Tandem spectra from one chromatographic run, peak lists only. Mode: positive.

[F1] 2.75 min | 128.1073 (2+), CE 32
30-100%	82.0652
10-30%	57.0450 / 86.0600 / 100.0755 / 115.0148 / 128.1072
0-10%	51.9402 / 55.0546 / 57.3860 / 58.0291 / 66.7616 / 68.9967 / 70.0650 / 72.0451 / 83.0492 / 84.0444 / 84.0809 / 85.0847 / 96.9379 / 110.0601 / 112.1126 / 113.0183 / 114.9483 / 131.9818 / 132.9594

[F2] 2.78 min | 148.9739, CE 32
30-100%	84.9596 / 105.9352 / 106.9918 / 111.0233 / 121.0282 / 125.0025
10-30%	55.9346 / 78.9967 / 93.0122 / 97.0070 / 102.9687 / 121.0074 / 139.0179
0-10%	63.0024 / 121.0665 / 123.9455

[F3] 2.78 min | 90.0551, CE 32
30-100%	72.0809
10-30%	72.9372
0-10%	70.0652 / 71.9294

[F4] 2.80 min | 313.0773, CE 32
30-100%	299.0617
10-30%	91.0544 / 149.0234 / 281.0497 / 283.0294
0-10%	64.0087 / 189.9311 / 265.0230 / 297.0475

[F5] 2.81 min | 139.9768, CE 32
30-100%	74.0965
10-30%	96.0785 / 114.0890
0-10%	80.9454 / 94.0652 / 130.9822

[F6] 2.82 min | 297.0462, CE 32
30-100%	265.0194 / 266.9982 / 281.0511 / 283.0304
10-30%	73.0469 / 225.0433 / 297.0432
0-10%	91.0576 / 207.0336 / 248.9878 / 251.0115 / 265.0816 / 281.1222 / 285.0512

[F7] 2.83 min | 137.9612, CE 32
30-100%	95.0856 / 110.0605 / 110.0981 / 111.9780 / 120.0453 / 121.0290 / 121.1002

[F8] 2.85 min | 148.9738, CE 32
30-100%	84.9598 / 105.9345 / 106.9921 / 111.0234 / 121.0283 / 125.0028
10-30%	55.9346 / 65.0389 / 78.9970 / 93.0126 / 97.0077 / 121.0076 / 139.0176
0-10%	50.9261 / 63.0024 / 71.9298 / 72.9370 / 85.8829

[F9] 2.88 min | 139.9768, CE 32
30-100%	74.0965
10-30%	96.0783 / 114.0889
0-10%	80.9947 / 94.0652 / 113.0186 / 130.9814

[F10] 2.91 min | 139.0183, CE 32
30-100%	69.0700 / 74.0957 / 80.9138 / 83.0492 / 93.0702 / 95.0488 / 95.0856 / 96.0781 / 97.0637 / 111.0231 / 121.0282 / 121.1019

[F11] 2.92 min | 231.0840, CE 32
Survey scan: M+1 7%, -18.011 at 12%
30-100%	231.0833
10-30%	84.9597 / 136.9044 / 183.9133 / 185.0113 / 203.0247
0-10%	56.9648 / 100.9483 / 141.0229 / 159.0335 / 164.8983 / 167.0018 / 168.9245 / 170.9133 / 174.9004 / 177.0434 / 188.9234 / 190.9884 / 192.9119 / 199.9451 / 201.9227 / 203.9389 / 216.9197 / 217.9545 / 221.0324

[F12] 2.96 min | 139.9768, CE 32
30-100%	74.0965
10-30%	96.0784 / 114.0886
0-10%	94.0654 / 96.9627 / 112.0381

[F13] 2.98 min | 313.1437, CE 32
30-100%	299.0619
10-30%	91.0543 / 149.0241 / 281.0498 / 283.0279
0-10%	265.0219 / 297.0464

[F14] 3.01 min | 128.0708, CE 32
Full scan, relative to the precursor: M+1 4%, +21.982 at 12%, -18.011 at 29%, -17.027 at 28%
30-100%	82.0652 / 128.0684
10-30%	57.0450 / 84.0447 / 86.0599 / 96.9380 / 100.0757 / 115.0148
0-10%	51.9404 / 55.0546 / 58.0293 / 69.0703 / 84.0807 / 110.0600 / 113.0201

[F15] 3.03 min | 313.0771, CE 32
30-100%	299.0616
10-30%	91.0544 / 149.0238 / 281.0536 / 283.0315
0-10%	137.1107 / 265.0234 / 266.9993 / 297.0463 / 299.1396

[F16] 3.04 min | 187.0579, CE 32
30-100%	80.9451 / 172.9923 / 187.0568
10-30%	98.9562 / 116.9664 / 130.9818 / 131.9533 / 144.9606 / 144.9977 / 154.9825 / 159.9849
0-10%	84.9600 / 108.9601 / 112.9711 / 113.9421 / 126.9505 / 128.9672 / 136.9308 / 146.9770 / 154.9402 / 159.0132 / 168.9262 / 172.9563 / 175.0040

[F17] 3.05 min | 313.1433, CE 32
30-100%	299.0618
10-30%	91.0542 / 281.0510 / 283.0319
0-10%	58.9621 / 149.0229 / 222.0459 / 265.0180 / 266.9951 / 297.0446 / 299.1208

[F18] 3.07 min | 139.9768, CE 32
30-100%	74.0966
10-30%	96.0785 / 114.0889
0-10%	82.0628 / 94.0646 / 96.9621 / 129.9866 / 130.9839

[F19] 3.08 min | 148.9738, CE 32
30-100%	84.9597 / 106.9924 / 111.0233 / 121.0286 / 125.0024
10-30%	78.9971 / 93.0127 / 97.0075 / 105.9348 / 121.0076 / 139.0183
0-10%	55.9347 / 63.0024 / 72.9366 / 102.9701 / 121.0631

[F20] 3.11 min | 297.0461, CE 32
30-100%	265.0197 / 266.9971 / 281.0508 / 283.0300
10-30%	73.0469 / 225.0436 / 297.0438
0-10%	91.0578 / 161.0187 / 207.0366 / 248.9886 / 251.0087 / 285.0450

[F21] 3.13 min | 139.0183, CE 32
30-100%	69.0699 / 74.0965 / 83.0490 / 91.9396 / 92.9480 / 93.0698 / 95.0489 / 95.0856 / 97.0650 / 121.0284 / 121.1018
10-30%	81.0696 / 84.9597 / 88.9530

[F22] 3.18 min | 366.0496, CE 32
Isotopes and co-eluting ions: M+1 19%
30-100%	208.0283 / 226.0388 / 278.0334
10-30%	126.9706 / 250.0389 / 306.0287
0-10%	98.9760 / 100.9408 / 110.9756 / 144.9813 / 152.0707 / 190.0190 / 207.9832 / 207.9919 / 236.0264 / 262.0397 / 268.0522 / 286.0389 / 290.0346 / 296.0506 / 304.0518 / 324.1436

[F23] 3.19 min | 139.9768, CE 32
30-100%	74.0965
10-30%	96.0785 / 114.0890
0-10%	80.9445 / 80.9949 / 82.0622 / 94.0641

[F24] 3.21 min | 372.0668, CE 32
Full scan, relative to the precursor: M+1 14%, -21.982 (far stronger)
30-100%	196.0348 / 372.0656
10-30%	104.9925 / 116.9924 / 221.0043
0-10%	60.0262 / 62.9823 / 72.0621 / 100.9958 / 214.1729 / 302.8124

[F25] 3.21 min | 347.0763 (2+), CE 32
30-100%	152.0708
10-30%	92.5324 / 208.0279 / 250.0355 / 278.0330 / 384.0554
0-10%	74.7741

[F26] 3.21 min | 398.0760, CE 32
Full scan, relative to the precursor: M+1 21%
30-100%	208.0270 / 278.0347
10-30%	179.9081 / 226.0376 / 250.0376 / 306.0284

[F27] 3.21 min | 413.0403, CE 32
30-100%	171.0042 / 189.0145 / 222.9952 / 265.0030 / 301.1421 / 366.8420
10-30%	187.8802

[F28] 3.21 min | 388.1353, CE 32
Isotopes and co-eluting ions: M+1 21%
30-100%	152.0695 / 239.1698
10-30%	51.3490 / 82.2992

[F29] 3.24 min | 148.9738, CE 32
30-100%	84.9598 / 106.9920 / 111.0234 / 121.0282 / 125.0037
10-30%	55.9347 / 65.0387 / 78.9969 / 93.0125 / 97.0070 / 105.9344 / 121.0076 / 139.0183
0-10%	63.0026 / 72.9362

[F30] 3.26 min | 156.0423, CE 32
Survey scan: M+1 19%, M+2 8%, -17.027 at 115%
30-100%	156.0421
10-30%	92.9006 / 128.0687 / 128.9876 / 139.0034 / 143.0034
0-10%	74.0957 / 78.9501 / 82.0659 / 88.9528 / 92.9487 / 96.9594 / 107.9460 / 109.9594 / 110.0580 / 110.0725 / 110.0982 / 111.0449 / 112.0529 / 113.0196 / 114.0680 / 114.9709 / 124.9277 / 127.0615 / 128.0366 / 130.0639 / 130.9806 / 142.9383

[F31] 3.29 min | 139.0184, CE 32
30-100%	69.0703 / 74.0966 / 83.0496 / 88.9527 / 93.0705 / 95.0498 / 95.0862 / 111.0242 / 121.0285 / 121.1014

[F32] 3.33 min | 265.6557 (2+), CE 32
30-100%	158.9962 / 237.9071 / 283.0307
10-30%	79.9504 / 90.2549 / 98.8843 / 186.5688 / 195.0754 / 219.9002 / 284.0328

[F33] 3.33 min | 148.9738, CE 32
30-100%	84.9596 / 106.9914 / 111.0234 / 121.0280 / 125.0026
10-30%	78.9967 / 93.0124 / 97.0070 / 102.9695 / 105.9345 / 121.0072 / 121.0634 / 139.0183
0-10%	63.0017 / 72.9365 / 100.9318 / 100.9476

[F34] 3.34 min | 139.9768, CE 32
30-100%	74.0964
10-30%	96.0783 / 114.0892
0-10%	62.0375 / 94.0646 / 112.0395 / 116.9670

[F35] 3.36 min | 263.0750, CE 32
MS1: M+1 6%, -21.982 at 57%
30-100%	263.0748
10-30%	84.9595 / 174.9012 / 248.9004 / 248.9667
0-10%	149.0435 / 192.9095

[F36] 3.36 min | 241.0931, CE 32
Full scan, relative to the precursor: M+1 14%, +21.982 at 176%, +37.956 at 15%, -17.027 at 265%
30-100%	110.0348 / 183.9121 / 201.9231 / 227.0201 / 227.9383 / 229.0012
10-30%	127.0618 / 128.0457 / 196.9211 / 209.0136 / 210.9894 / 211.0282
0-10%	53.9768 / 55.9347 / 150.9821 / 158.9764 / 160.9005 / 192.9808 / 198.9232 / 213.9238 / 218.7851 / 224.0671 / 225.0430 / 229.9187 / 237.1803

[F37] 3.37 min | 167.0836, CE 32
30-100%	121.0842
10-30%	120.0809
0-10%	104.0576 / 132.0526

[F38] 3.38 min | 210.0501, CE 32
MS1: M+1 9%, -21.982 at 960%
30-100%	210.0500
0-10%	105.9344 / 149.9619 / 183.9126

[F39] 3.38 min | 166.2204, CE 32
30-100%	120.0809
0-10%	103.0546 / 121.0845 / 131.0495

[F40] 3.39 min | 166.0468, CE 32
30-100%	120.0809
0-10%	103.0545 / 131.0491

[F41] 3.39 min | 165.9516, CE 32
30-100%	120.0810
0-10%	103.0543 / 131.0495

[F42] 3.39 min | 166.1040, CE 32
30-100%	120.0809
0-10%	103.0543 / 131.0493

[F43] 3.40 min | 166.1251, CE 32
30-100%	120.0809
0-10%	103.0542 / 131.0492

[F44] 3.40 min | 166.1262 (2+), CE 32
30-100%	120.0809
0-10%	131.0494

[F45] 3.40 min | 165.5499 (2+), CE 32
30-100%	120.0810
0-10%	103.0543 / 131.0493

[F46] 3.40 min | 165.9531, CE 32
30-100%	120.0810
0-10%	103.0546 / 131.0497

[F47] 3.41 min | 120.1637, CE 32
30-100%	103.0542
10-30%	93.0699
0-10%	91.0538

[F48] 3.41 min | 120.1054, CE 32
30-100%	103.0543
10-30%	93.0701
0-10%	91.0545 / 104.0572

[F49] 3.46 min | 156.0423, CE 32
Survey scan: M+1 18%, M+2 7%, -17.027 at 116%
30-100%	156.0420
10-30%	92.9004 / 128.0692 / 128.9863 / 143.0021
0-10%	84.0805 / 88.9528 / 107.9443 / 109.9598 / 110.0584 / 110.0968 / 112.0521 / 113.0190 / 114.9700 / 124.9271 / 130.0630 / 130.9823 / 138.0538 / 142.0170 / 142.9375

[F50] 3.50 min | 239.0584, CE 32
30-100%	225.0484
10-30%	84.9595 / 209.0677 / 211.0282 / 224.9682 / 227.0219
0-10%	73.0463 / 89.0610 / 107.0518 / 176.9517 / 190.9643 / 194.9603 / 207.0282 / 224.9258 / 227.0667

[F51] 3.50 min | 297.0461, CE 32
30-100%	265.0204 / 266.9976 / 281.0511 / 283.0303 / 297.0446
10-30%	73.0469 / 225.0431
0-10%	91.0575 / 229.0016 / 248.9915 / 267.0565 / 285.0448

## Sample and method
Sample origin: Homo sapiens
Instrument: Thermo Q Exactive HF-X Orbitrap
Material: NIST SRM 1950 blood plasma
Run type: standard
Run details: chromatography: Reversed phase; Acquity UPLC HSS T3 C18 (100 x 2.1mm, 1.8um)
Project: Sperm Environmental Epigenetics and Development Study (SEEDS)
